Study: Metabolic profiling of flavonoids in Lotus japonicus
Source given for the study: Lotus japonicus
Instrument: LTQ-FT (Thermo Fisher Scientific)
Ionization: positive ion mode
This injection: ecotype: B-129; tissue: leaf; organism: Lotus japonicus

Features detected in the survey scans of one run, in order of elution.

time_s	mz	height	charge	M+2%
1948	659.3243	1.8e4	1	-
1948	593.1861	1.5e4	1	-
1948	827.2452	1.1e4	3	-
1948	615.1679	7.9e3	1	-
1950	827.0777	8.4e3	3	-
1951	308.0004	1.8e4	-	-
1953	918.2629	2.3e4	1	16
1953	603.2393	1.7e4	1	-
1953	608.1946	9.0e3	1	-
1953	918.3231	8.3e3	1	-
1954	249.2058	2.0e4	-	-
1955	235.1803	2.3e4	1	-
1955	896.2807	2.3e4	1	-
1955	308.0004	2.1e4	-	-
1955	709.3547	8.0e3	-	-
1955	877.2382	7.8e3	1	-
1957	886.2965	1.8e4	1	-
1957	249.2058	1.6e4	-	-
1959	843.2546	1.9e4	1	-
1959	309.9974	1.6e4	-	-
1959	852.2183	7.5e3	-	-
1960	642.2388	2.0e4	1	-
1960	607.2017	1.3e4	1	-
1961	647.1941	1.7e4	1	-
1962	814.2756	1.2e4	1	-
1964	799.1763	2.4e4	-	-
1964	640.2230	8.9e3	-	-
1965	550.2425	9.3e3	-	-
1967	798.6748	1.5e4	1	-
1967	944.2416	1.1e4	1	-
1967	304.6407	9.3e3	2	-
1968	922.2598	2.5e4	1	-
1968	309.9974	1.9e4	1	-
1968	818.2616	1.0e4	-	-
1968	623.1966	9.6e3	1	-
1970	658.2340	8.7e3	-	-
1971	879.2519	1.8e4	1	19
1973	308.0003	1.8e4	-	-
1973	799.2284	1.1e4	1	-
1974	615.1680	2.4e4	-	-
1974	235.1803	2.2e4	1	-
1977	235.1802	2.3e4	-	-
1978	616.1716	7.5e3	-	-
1983	668.2758	2.0e4	1	8
1984	235.1803	2.3e4	-	-
1986	462.1606	1.8e4	1	-
1986	697.1974	1.2e4	1	-
1987	467.1159	2.0e4	1	-
1988	614.1392	2.4e4	-	-
1988	249.2058	1.9e4	-	-
1988	679.1179	9.4e3	-	-
1989	652.9485	1.2e4	-	-
1989	1061.2732	1.1e4	1	-
1989	298.0823	1.1e4	2	-
1989	358.0865	1.0e4	-	-
1989	622.1254	9.2e3	2	-
1989	1206.3488	7.7e3	1	29
1989	904.8224	7.6e3	-	-
1990	235.1802	2.1e4	-	-
1990	870.2628	1.5e4	2	-
1990	745.7970	1.2e4	-	-
1990	1243.2414	1.2e4	1	38
1990	911.2173	1.2e4	2	-
1990	605.6538	1.1e4	2	-
1990	633.1216	1.1e4	-	-
1990	1044.1126	1.0e4	-	-
1990	878.4135	1.0e4	-	-
1990	732.1794	7.8e3	-	-
1990	271.1878	2.9e4	-	-
1990	308.0005	1.9e4	-	-
1990	746.2267	1.7e4	-	-
1990	652.8237	1.2e4	-	-
1990	1203.4381	1.1e4	1	-
1990	754.3540	1.1e4	-	-
1990	308.5741	1.1e4	2	-
1990	870.5960	8.6e3	-	-
1990	752.1189	8.1e3	-	-
1990	1189.3234	7.7e3	1	-
1992	745.9404	1.7e4	-	-
1992	746.0834	1.4e4	-	-
1992	614.6406	1.2e4	2	-
1992	746.3710	1.1e4	-	-
1992	619.1537	9.7e3	-	-
1992	653.0741	8.8e3	-	-
1992	878.6147	8.4e3	-	-
1993	309.9975	2.1e4	-	-
1993	869.9280	1.2e4	2	-
1993	359.1699	1.1e4	-	-
1993	905.0234	9.0e3	-	-
1993	843.2541	8.6e3	-	-
1993	754.1861	8.3e3	-	-
1993	751.8675	8.1e3	-	-
1993	770.7326	7.9e3	-	-
1994	1001.3484	7.6e3	-	-
1995	645.1789	1.0e4	-	-
1996	640.2231	2.0e4	1	15
1996	623.1968	1.1e4	-	-
1996	1035.2972	8.6e3	-	-
1998	642.2391	2.5e4	1	-
1998	607.2019	1.5e4	1	-
1998	878.2127	8.3e3	-	-
1999	647.1942	1.6e4	1	-
1999	308.0004	1.8e4	-	-
2001	714.2600	7.6e3	-	-
2001	852.0052	1.5e4	-	-
2001	540.9466	1.3e4	-	-
2003	235.1803	2.2e4	-	-
2005	589.1913	1.9e4	1	-
2005	791.2363	1.9e4	1	-
2005	308.0004	1.8e4	-	-
2005	550.2427	1.1e4	1	-
2005	852.2057	9.7e3	-	-
2007	499.2148	1.4e4	1	-
2007	459.2224	1.0e4	1	-
2009	308.0005	1.9e4	-	-
2010	271.1878	2.8e4	-	-
2012	593.1862	1.2e4	1	-
2013	249.2059	1.7e4	-	-
2014	850.2392	1.5e4	1	-
2014	304.6416	9.4e3	2	-
2014	311.9947	8.9e3	-	-
2015	551.2696	1.0e4	-	-
2016	632.8184	8.0e3	-	-
2017	781.8327	1.1e4	-	-
2017	911.9695	8.4e3	2	-
2018	772.3526	2.7e4	1	-
2018	781.9761	1.0e4	-	-
2018	782.1192	7.7e3	-	-
2019	688.5002	1.1e4	-	-
2020	851.8044	1.2e4	-	-
2021	235.1803	2.2e4	-	-
2021	304.6406	9.2e3	-	-
2022	687.9985	1.8e4	3	-
2022	666.1586	1.5e4	-	-
2024	665.9913	2.0e4	3	-
2024	825.1956	1.7e4	1	-
2024	687.8313	1.1e4	3	-
2024	877.2373	7.7e3	1	-
2025	799.5897	2.8e4	-	-
2025	825.9981	2.1e4	-	-
2025	891.2523	1.9e4	1	-
2025	855.2549	1.5e4	1	-
2025	665.8239	9.3e3	-	-
2025	405.2077	8.9e3	2	-
2026	763.2056	1.3e4	1	-
2027	799.7901	2.0e4	-	-
2027	826.4392	1.0e4	-	-
2027	377.0414	9.2e3	-	-
2027	501.1867	7.9e3	-	-
2028	773.1815	2.0e4	-	-
2028	688.6666	8.4e3	-	-
2028	963.6775	7.9e3	3	-
2028	642.8984	7.8e3	-	-
2029	235.1804	2.4e4	-	-
2029	746.5724	1.7e4	-	-
2029	746.7728	1.2e4	-	-
2029	723.1351	9.3e3	-	-
2029	666.4928	8.5e3	-	-
2029	666.6598	8.3e3	-	-
2030	826.1528	1.1e4	-	-
2030	723.0092	1.0e4	-	-
2030	722.8840	7.6e3	-	-
2031	249.2058	1.6e4	1	-
2031	826.2957	1.3e4	-	-
2031	723.2602	1.2e4	-	-
2031	998.9841	9.3e3	-	-
2031	679.1180	8.6e3	-	-
2032	271.1878	2.6e4	1	-
2032	746.1712	2.1e4	-	-
2032	772.3791	1.6e4	1	-
2032	719.9635	1.6e4	-	-
2032	852.2554	1.2e4	1	-
2033	308.0006	1.9e4	-	-
2033	358.0865	1.4e4	2	-
2033	963.8433	1.2e4	-	-
2033	644.1516	1.0e4	3	-
2033	703.0843	7.5e3	-	-
2034	1051.2294	9.3e3	-	-
2034	1210.3016	8.5e3	-	-
2035	1189.3238	2.7e4	1	25
2035	1252.2407	2.3e4	-	-
2035	1203.4392	1.9e4	1	-
2035	633.1218	1.5e4	-	-
2035	1255.2353	1.5e4	-	-
2035	642.7870	1.1e4	-	-
2035	287.0545	1.0e4	-	-
2035	606.1437	9.1e3	-	-
2035	819.9854	8.8e3	-	-
2036	757.2186	2.4e4	1	-
2036	626.1222	1.4e4	-	-
2036	298.5850	1.1e4	-	-
2037	433.1064	2.1e4	-	-
2037	605.6438	1.4e4	2	-
2037	216.5573	9.2e3	-	-
2038	818.9819	2.8e4	-	-
2038	1253.2354	2.3e4	1	-
2038	309.9976	2.1e4	-	-
2038	812.9904	1.9e4	1	-
2038	745.9708	1.1e4	1	-
2038	644.3189	1.1e4	-	-
2038	1256.2370	8.7e3	-	-
2039	308.0004	2.0e4	-	-
2039	1227.2790	1.5e4	1	-
2039	674.1305	1.0e4	-	-
2039	918.1295	1.0e4	-	-
2039	626.6250	8.5e3	2	-
2039	595.1999	8.0e3	-	-
2039	595.2061	7.8e3	-	-
2040	298.5871	9.6e3	-	-
2040	820.9787	9.0e3	-	-
2040	911.1889	8.8e3	2	-
2040	595.1214	8.4e3	1	-
2041	308.5741	1.5e4	2	-
2041	308.5708	7.5e3	2	-
2042	746.3718	2.3e4	-	-
2042	380.0321	1.3e4	-	-
2042	643.9843	1.3e4	-	-
2042	1107.4942	8.3e3	2	-
2043	932.7124	7.7e3	-	-
2044	271.1878	2.6e4	-	-
2044	835.2263	2.3e4	1	-
2045	719.7627	1.0e4	-	-
2045	822.1973	7.7e3	-	-
2046	793.1863	1.4e4	-	-
2047	766.9785	1.2e4	-	-
2048	249.2059	1.9e4	-	-
2048	793.3866	1.1e4	-	-
2048	822.5978	9.1e3	-	-
2048	769.9823	8.9e3	-	-
2048	793.5875	8.0e3	-	-
2049	720.1641	1.2e4	-	-
2049	802.2755	9.6e3	-	-
2049	785.2492	8.0e3	-	-
2050	304.6403	8.2e3	2	-
2050	719.5620	8.2e3	-	-
2051	460.1448	1.7e4	-	-
2051	465.1002	1.1e4	-	-
2051	792.9859	9.4e3	-	-
2051	766.5773	1.8e4	-	-
2051	693.3545	8.1e3	-	-
2051	740.7704	7.5e3	-	-
2054	615.1681	1.8e4	1	-
2054	766.7779	1.6e4	-	-
2055	740.3697	1.3e4	-	-
2055	769.5810	1.2e4	-	-
2055	693.5546	8.2e3	-	-
2055	309.9975	1.9e4	-	-
2055	593.1862	1.6e4	-	-
2058	308.0005	2.0e4	-	-
2058	540.6121	1.3e4	3	-
2059	871.2857	2.8e4	1	-
2059	893.2676	9.6e3	1	-
2059	885.3965	9.3e3	1	-
2059	767.1793	8.2e3	-	-
2060	271.1877	2.6e4	1	-
2060	740.1687	1.2e4	-	-
2060	740.5700	1.1e4	-	-
2060	713.9614	9.6e3	-	-
2061	249.2058	1.6e4	1	-
2061	295.0921	1.3e4	-	-
2062	449.1077	2.7e4	1	-
2062	297.5831	2.5e4	2	-
2062	297.5808	1.1e4	2	-
2062	635.2332	1.1e4	-	-
2062	1211.3048	1.0e4	1	-
2062	714.1616	8.9e3	-	-
2063	739.2567	1.8e4	1	-
2063	575.1758	1.5e4	1	-
2063	670.2704	9.0e3	-	-
2064	845.2164	1.8e4	1	-
2064	249.2058	1.8e4	1	-
2064	867.1976	8.2e3	1	-
2066	308.0005	1.8e4	-	-
2066	713.7605	8.1e3	-	-
2067	295.0923	2.8e4	-	-
2069	235.1803	2.4e4	-	-
2069	655.1978	8.7e3	1	-
2070	640.2232	2.2e4	1	-
2070	605.1864	1.3e4	1	-
2070	475.2173	7.5e3	1	-
2071	645.1787	1.3e4	-	-
2073	235.1803	2.3e4	1	-
2073	822.7991	1.1e4	-	-
2074	308.0005	2.0e4	-	-
2074	771.3176	1.4e4	1	-
2074	763.6768	1.2e4	-	-
2075	759.4439	1.5e4	-	-
2076	411.1398	1.9e4	-	-
2076	659.0453	9.3e3	-	-
2076	304.6405	9.2e3	-	-
2076	433.1216	7.9e3	-	-
2077	531.1523	2.1e4	1	-
2077	709.9984	2.0e4	-	-
2077	370.6122	1.8e4	2	-
2077	763.2052	1.6e4	1	-
2077	515.1885	1.4e4	-	-
2077	515.1797	1.3e4	-	-
2077	1007.3770	1.3e4	1	-
2077	249.6070	1.2e4	2	-
2077	970.4847	1.2e4	-	-
2077	543.1422	8.6e3	-	-
2077	370.6082	8.3e3	-	-
2077	229.6092	8.2e3	2	-
2077	499.2060	2.7e4	1	-
2077	539.1464	1.7e4	1	59
2077	229.6112	1.5e4	2	-
2077	496.2064	1.3e4	2	-
2077	972.4303	7.9e3	-	-
2077	997.4226	7.6e3	-	-
2078	991.4047	1.7e4	1	-
2078	247.1300	1.5e4	2	-
2078	975.4400	1.5e4	1	-
2078	249.6075	1.3e4	2	-
2078	734.3191	9.9e3	2	-
2078	441.2119	8.4e3	-	-
2079	927.7627	1.1e4	-	-
2079	247.1276	8.5e3	-	-
2080	822.3982	1.5e4	-	-
2080	709.6223	1.4e4	-	-
2080	370.6142	1.1e4	-	-
2080	935.3181	1.0e4	-	-
2080	945.8269	8.8e3	2	-
2080	822.1972	8.7e3	-	-
2080	810.7093	7.8e3	-	-
2081	309.9976	2.3e4	-	-
2081	811.1396	1.9e4	-	-
2081	674.8925	1.3e4	-	-
2081	466.6334	1.3e4	2	-
2081	659.3798	1.2e4	-	-
2081	935.0329	1.0e4	-	-
2081	867.5735	9.5e3	-	-
2081	927.8738	8.5e3	-	-
2082	674.3356	2.5e4	3	-
2082	709.7477	2.3e4	-	-
2082	1011.1659	2.2e4	3	-
2082	810.8529	2.1e4	-	-
2082	811.2826	2.0e4	-	-
2082	835.0870	1.6e4	-	-
2082	822.5979	8.9e3	-	-
2082	607.1023	8.2e3	-	-
2083	867.2874	2.7e4	-	-
2083	758.6266	2.7e4	2	-
2083	271.1878	2.6e4	-	-
2083	709.8733	2.4e4	-	-
2083	308.0006	2.2e4	-	-
2083	1011.3332	2.0e4	3	-
2083	810.9961	1.9e4	-	-
2083	945.9940	1.6e4	-	-
2083	795.9897	1.4e4	-	-
2083	796.1899	1.3e4	-	-
2083	928.0966	1.0e4	-	-
2083	927.6517	9.0e3	-	-
2083	835.4880	8.9e3	-	-
2083	1213.1965	8.2e3	-	-
2084	674.5581	2.7e4	-	-
2084	758.5012	1.9e4	2	-
2084	835.2890	1.8e4	-	-
2084	769.3805	1.8e4	-	-
2084	866.5710	1.2e4	-	-
2084	796.3904	1.0e4	-	-
2084	835.3880	1.0e4	-	-
2084	1213.3979	9.5e3	-	-
2084	743.1725	9.3e3	-	-
2085	674.4469	2.8e4	3	-
2085	795.7890	1.4e4	-	-
2085	811.5684	1.1e4	-	-
2086	282.5754	2.0e4	2	-
2086	867.4309	1.8e4	-	-
2086	1010.9987	1.4e4	-	-
2086	946.1606	1.1e4	-	-
2086	759.2635	9.7e3	-	-
2086	584.1284	9.2e3	2	-
2086	758.3756	8.8e3	1	-
2086	1043.4816	8.5e3	-	-
2086	759.5355	8.3e3	-	-
2086	1151.2377	7.5e3	1	-
2087	769.7814	1.5e4	-	-
2087	835.1872	1.5e4	-	-
2087	759.4446	1.4e4	-	-
2087	687.8635	1.3e4	-	-
2087	607.2029	1.0e4	-	-
2087	769.5808	9.7e3	-	-
2088	687.1949	1.2e4	-	-
2088	834.9872	1.2e4	-	-
2088	311.9946	8.1e3	-	-
2089	824.8337	1.4e4	-	-
2089	710.1239	1.1e4	-	-
2089	1043.9818	9.5e3	-	-
2089	834.8864	8.3e3	-	-
2089	812.9902	7.5e3	-	-
2090	824.6330	1.8e4	-	-
2090	508.2386	1.4e4	-	-
2090	759.1708	1.2e4	-	-
2090	1181.2945	1.0e4	1	-
2090	825.2346	8.1e3	-	-
2090	641.3067	8.0e3	-	-
2091	687.5294	2.1e4	-	-
2091	825.0342	1.6e4	-	-
2091	835.0874	1.3e4	-	-
2091	446.1656	1.3e4	-	-
